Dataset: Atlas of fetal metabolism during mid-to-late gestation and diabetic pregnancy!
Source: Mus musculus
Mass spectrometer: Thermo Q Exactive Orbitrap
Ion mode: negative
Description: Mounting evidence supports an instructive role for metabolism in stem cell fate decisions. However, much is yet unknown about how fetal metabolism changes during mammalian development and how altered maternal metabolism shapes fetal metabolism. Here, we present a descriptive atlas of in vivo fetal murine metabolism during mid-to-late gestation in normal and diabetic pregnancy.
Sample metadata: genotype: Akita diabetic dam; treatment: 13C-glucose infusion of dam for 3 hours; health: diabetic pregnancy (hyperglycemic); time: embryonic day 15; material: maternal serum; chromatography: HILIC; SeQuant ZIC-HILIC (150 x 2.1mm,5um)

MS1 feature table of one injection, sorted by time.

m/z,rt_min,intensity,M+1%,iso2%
267.0168,6.65,2.0e5,-,-
167.0120,6.65,2.0e5,-,-
167.0136,6.65,1.9e5,-,-
166.9980,6.65,1.8e5,-,-
167.0778,6.65,1.6e5,-,-
187.0903,6.65,1.4e5,-,-
130.9556,6.65,1.3e5,-,-
196.0729,6.65,1.2e5,-,-
290.0055,6.65,1.2e5,-,-
292.0033,6.65,1.2e5,-,-
140.8708,6.65,1.2e5,-,-
182.8236,6.65,1.1e5,-,-
288.9915,6.65,8.8e4,-,-
290.9895,6.65,8.3e4,-,-
185.0205,6.65,8.2e4,-,-
256.0582,6.65,7.9e4,-,-
103.0020,6.65,7.6e4,-,-
180.8256,6.65,7.5e4,-,-
124.0134,6.65,7.1e4,-,-
184.8214,6.65,7.1e4,-,-
266.0047,6.65,6.7e4,-,-
267.9911,6.65,6.4e4,-,-
80.9636,6.65,6.2e4,-,-
167.0098,6.65,5.6e4,-,-
253.0182,6.65,4.5e4,-,-
184.0803,6.65,4.3e4,-,-
94.9234,6.70,5.3e5,-,-
202.9961,6.70,4.1e5,-,-
285.0441,6.70,4.0e5,-,-
136.8758,6.70,3.5e5,-,-
138.8737,6.70,3.3e5,-,-
330.9173,6.70,3.2e5,24,40
286.9108,6.70,2.7e5,-,-
209.9327,6.70,2.4e5,-,-
312.9069,6.70,2.3e5,-,-
272.0532,6.70,1.8e5,-,-
222.0542,6.70,1.8e5,-,-
366.0480,6.70,1.6e5,-,-
359.1557,6.70,1.6e5,-,-
204.9935,6.70,1.3e5,-,-
